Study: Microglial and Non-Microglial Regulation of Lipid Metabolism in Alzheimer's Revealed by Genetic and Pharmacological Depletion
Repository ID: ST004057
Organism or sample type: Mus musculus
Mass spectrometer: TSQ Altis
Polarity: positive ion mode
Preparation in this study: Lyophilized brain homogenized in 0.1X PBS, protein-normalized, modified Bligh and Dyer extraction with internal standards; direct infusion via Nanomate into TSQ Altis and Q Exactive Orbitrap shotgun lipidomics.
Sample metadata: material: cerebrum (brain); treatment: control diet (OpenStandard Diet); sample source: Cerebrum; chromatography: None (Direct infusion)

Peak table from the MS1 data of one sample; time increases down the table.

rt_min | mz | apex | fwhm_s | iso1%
6.45 | 604.5 | 1.9e5 | 4 | -
6.45 | 607.2 | 1.6e5 | 4 | 63
6.45 | 731.5 | 1.5e5 | 9 | -
6.45 | 987.6 | 1.5e5 | 5 | 75
6.45 | 606.4 | 1.5e5 | 5 | -
6.47 | 742.6 | 3.6e5 | 4 | -
6.47 | 827.6 | 3.0e5 | 3 | -
6.47 | 743.6 | 2.9e5 | 4 | 56
6.47 | 828.6 | 2.9e5 | 8 | -
6.47 | 830.6 | 2.3e5 | 5 | -
6.47 | 671.4 | 1.7e5 | 3 | -
6.47 | 673.5 | 1.4e5 | 11 | -
6.48 | 659.6 | 3.3e5 | 7 | 46
6.48 | 868.7 | 2.0e5 | 8 | -
6.48 | 745.8 | 2.0e5 | 11 | -
6.48 | 869.6 | 1.9e5 | 10 | -
6.48 | 829.2 | 1.5e5 | 13 | -
6.49 | 760.6 | 6.1e5 | 6 | 72
6.49 | 631.5 | 4.8e5 | 3 | -
6.49 | 707.4 | 2.8e5 | 4 | -
6.49 | 891.7 | 2.5e5 | 4 | 87
6.49 | 630.5 | 2.1e5 | 3 | -
6.49 | 890.7 | 1.9e5 | 4 | -
6.49 | 711.5 | 1.5e5 | 7 | -
6.49 | 846.3 | 1.4e5 | 8 | -
6.49 | 970.7 | 1.3e5 | 9 | -
6.51 | 759.6 | 3.5e5 | 8 | -
6.51 | 615.5 | 3.0e5 | 5 | -
6.51 | 689.4 | 2.4e5 | 5 | 46
6.51 | 613.4 | 2.2e5 | 5 | -
6.51 | 963.6 | 1.7e5 | 5 | 78
6.51 | 617.5 | 1.6e5 | 3 | -
6.51 | 658.7 | 1.5e5 | 5 | -
6.51 | 862.5 | 1.5e5 | 7 | -
6.51 | 962.6 | 1.4e5 | 3 | -
6.51 | 899.4 | 1.4e5 | 12 | -
6.52 | 764.6 | 5.3e5 | 7 | -
6.52 | 808.5 | 4.3e5 | 5 | -
6.52 | 763.6 | 2.2e5 | 4 | -
6.52 | 691.4 | 1.8e5 | 4 | -
6.52 | 978.6 | 1.5e5 | 6 | -
6.52 | 899.7 | 1.4e5 | 20 | -
6.53 | 913.8 | 4.8e5 | 4 | -
6.53 | 753.6 | 4.6e5 | 14 | -
6.53 | 752.6 | 4.2e5 | 5 | -
6.53 | 693.5 | 3.1e5 | 8 | -
6.53 | 912.8 | 1.8e5 | 6 | -
6.53 | 750.0 | 1.5e5 | 5 | -
6.55 | 754.5 | 7.4e5 | 4 | 60
6.55 | 804.6 | 3.0e5 | 4 | -
6.55 | 629.5 | 2.9e5 | 7 | -
6.55 | 915.8 | 1.9e5 | 4 | -
6.55 | 851.5 | 1.6e5 | 3 | 70
6.55 | 857.6 | 1.5e5 | 8 | -
6.55 | 917.6 | 1.3e5 | 4 | -
6.56 | 724.2 | 2.7e5 | 14 | -
6.56 | 904.6 | 1.6e5 | 8 | -
6.56 | 719.1 | 1.6e5 | 9 | 63
6.56 | 721.4 | 1.4e5 | 8 | -
6.59 | 706.0 | 1.6e5 | 7 | -
6.59 | 938.1 | 1.4e5 | 6 | 89
6.60 | 829.6 | 2.6e5 | 4 | -
6.60 | 736.5 | 2.3e5 | 12 | -
6.60 | 726.5 | 2.1e5 | 3 | 60
6.60 | 672.5 | 1.9e5 | 3 | -
6.61 | 711.1 | 2.6e5 | 10 | -
6.61 | 622.4 | 2.0e5 | 5 | 63
6.61 | 853.0 | 2.0e5 | 6 | -
6.61 | 623.3 | 1.9e5 | 14 | 57
6.61 | 748.6 | 1.6e5 | 5 | -
6.63 | 913.8 | 4.2e5 | 3 | 71
6.63 | 648.4 | 2.6e5 | 3 | -
6.63 | 649.4 | 2.3e5 | 3 | 61
6.63 | 653.5 | 1.8e5 | 3 | -
6.63 | 651.5 | 1.8e5 | 5 | -
6.63 | 633.5 | 1.7e5 | 17 | -
6.63 | 660.8 | 1.4e5 | 7 | -
6.64 | 839.6 | 4.1e5 | 5 | -
6.64 | 751.7 | 2.5e5 | 3 | -
6.64 | 761.8 | 2.4e5 | 7 | -
6.64 | 748.2 | 2.1e5 | 6 | -
6.64 | 705.4 | 2.0e5 | 3 | -
6.64 | 982.5 | 1.6e5 | 4 | 74
6.65 | 841.6 | 6.8e5 | 4 | 41
6.65 | 637.0 | 1.7e5 | 6 | -
6.65 | 714.4 | 1.6e5 | 4 | -
6.65 | 635.6 | 1.6e5 | 6 | -
6.65 | 636.2 | 1.6e5 | 5 | -
6.65 | 714.8 | 1.6e5 | 6 | -
6.65 | 716.7 | 1.6e5 | 14 | -
6.65 | 907.5 | 1.6e5 | 6 | -
6.65 | 641.0 | 1.4e5 | 14 | -
6.67 | 836.4 | 2.9e5 | 4 | -
6.67 | 706.8 | 1.5e5 | 9 | -
6.68 | 780.6 | 7.7e5 | 6 | -
6.68 | 791.6 | 4.3e5 | 13 | -
6.68 | 617.4 | 3.4e5 | 3 | -
6.68 | 616.5 | 2.9e5 | 5 | -
6.68 | 676.6 | 2.2e5 | 4 | -
6.68 | 944.7 | 1.9e5 | 6 | -
6.68 | 619.3 | 1.4e5 | 9 | -
6.68 | 942.5 | 1.4e5 | 4 | -
6.69 | 701.5 | 3.5e5 | 3 | 56
6.69 | 700.8 | 2.7e5 | 6 | -
6.69 | 923.0 | 2.2e5 | 5 | -
6.69 | 625.4 | 1.9e5 | 8 | -
6.69 | 874.7 | 1.8e5 | 3 | -
6.69 | 703.5 | 1.6e5 | 5 | -
6.71 | 643.6 | 2.2e5 | 7 | 65
6.71 | 956.5 | 1.6e5 | 3 | -
6.71 | 822.8 | 1.5e5 | 6 | -
6.71 | 911.7 | 1.4e5 | 13 | -
6.71 | 671.4 | 1.4e5 | 12 | -
6.71 | 752.3 | 1.4e5 | 5 | -
6.72 | 787.6 | 2.8e5 | 7 | -
6.72 | 668.3 | 2.0e5 | 5 | -
6.72 | 941.9 | 1.9e5 | 3 | 93
6.72 | 892.7 | 1.7e5 | 5 | -
6.72 | 825.8 | 1.7e5 | 3 | -
6.72 | 891.7 | 1.5e5 | 8 | -
6.73 | 846.6 | 1.8e5 | 17 | -
6.73 | 648.2 | 1.5e5 | 6 | -
6.73 | 618.4 | 1.4e5 | 8 | -
6.73 | 649.0 | 1.4e5 | 4 | -
6.75 | 609.4 | 3.0e5 | 3 | 53
6.75 | 973.8 | 2.0e5 | 6 | -
6.75 | 882.7 | 1.7e5 | 2 | 78
6.75 | 611.1 | 1.7e5 | 6 | -
6.75 | 971.7 | 1.7e5 | 6 | 87
6.75 | 822.2 | 1.3e5 | 9 | -
6.77 | 804.6 | 5.2e5 | 8 | -
6.77 | 803.6 | 3.7e5 | 6 | -
6.77 | 811.6 | 2.5e5 | 14 | -
6.77 | 655.4 | 2.0e5 | 6 | -
6.77 | 653.2 | 1.8e5 | 6 | -
6.77 | 719.9 | 1.8e5 | 7 | -
6.77 | 654.3 | 1.7e5 | 6 | -
6.77 | 809.6 | 1.7e5 | 5 | -
6.79 | 850.6 | 3.6e5 | 3 | 74
6.79 | 849.6 | 2.9e5 | 8 | -
6.79 | 801.6 | 2.5e5 | 14 | -
6.79 | 613.4 | 2.3e5 | 6 | 62
6.79 | 667.4 | 1.8e5 | 3 | -
6.79 | 805.9 | 1.6e5 | 6 | -
6.80 | 687.6 | 4.3e5 | 3 | 64
6.80 | 615.4 | 3.2e5 | 4 | 31
6.80 | 843.5 | 3.0e5 | 4 | -
6.80 | 689.6 | 2.3e5 | 3 | -
6.80 | 686.7 | 1.8e5 | 5 | -
6.80 | 979.6 | 1.4e5 | 6 | -
6.80 | 685.4 | 1.4e5 | 20 | -
6.81 | 813.6 | 9.8e5 | 5 | -
6.81 | 953.2 | 1.5e5 | 9 | 88
6.81 | 916.2 | 1.5e5 | 9 | 72
6.83 | 675.3 | 2.4e5 | 8 | -
6.83 | 847.6 | 1.9e5 | 12 | -
6.83 | 883.4 | 1.6e5 | 6 | -
6.84 | 790.6 | 6.3e5 | 6 | -
6.84 | 848.5 | 5.0e5 | 12 | -
6.84 | 743.6 | 2.6e5 | 6 | -
6.84 | 750.0 | 2.5e5 | 3 | -
6.84 | 847.1 | 2.2e5 | 8 | -
6.84 | 649.6 | 1.6e5 | 3 | -
6.84 | 659.8 | 1.4e5 | 6 | -
6.84 | 915.6 | 1.4e5 | 6 | -
6.85 | 832.6 | 5.7e5 | 3 | 79
6.85 | 613.4 | 2.5e5 | 3 | -
6.85 | 619.4 | 1.9e5 | 4 | -
6.85 | 836.8 | 1.8e5 | 10 | -
6.85 | 621.3 | 1.7e5 | 3 | -
6.87 | 720.5 | 2.6e5 | 3 | -
6.87 | 721.6 | 2.2e5 | 13 | -
6.87 | 896.5 | 1.9e5 | 4 | -
6.87 | 897.3 | 1.8e5 | 3 | -
6.87 | 711.1 | 1.7e5 | 9 | -
6.87 | 844.0 | 1.5e5 | 4 | -
6.87 | 864.2 | 1.5e5 | 6 | -
6.88 | 631.5 | 6.8e5 | 3 | -
6.88 | 873.6 | 1.5e5 | 5 | -
6.88 | 918.7 | 1.4e5 | 6 | -
6.89 | 773.6 | 3.7e5 | 4 | -
6.89 | 749.0 | 2.4e5 | 10 | -
6.89 | 853.7 | 2.3e5 | 6 | -
6.91 | 611.4 | 2.0e5 | 4 | -
6.92 | 761.6 | 3.7e5 | 7 | -
6.92 | 757.5 | 3.1e5 | 4 | -
6.92 | 759.5 | 2.9e5 | 3 | -
6.92 | 913.8 | 2.8e5 | 6 | -
6.92 | 677.5 | 2.7e5 | 3 | 48
6.92 | 912.5 | 2.4e5 | 2 | -
6.92 | 621.6 | 1.6e5 | 2 | -
6.92 | 911.6 | 1.5e5 | 4 | -
6.93 | 972.6 | 2.0e5 | 6 | -
6.93 | 651.4 | 1.6e5 | 3 | -
6.95 | 704.6 | 2.7e5 | 3 | 68
6.96 | 888.6 | 2.5e5 | 3 | -
6.96 | 643.2 | 1.5e5 | 5 | -
6.97 | 747.3 | 3.2e5 | 3 | -
6.97 | 748.1 | 2.6e5 | 3 | -
6.97 | 819.7 | 2.0e5 | 3 | -
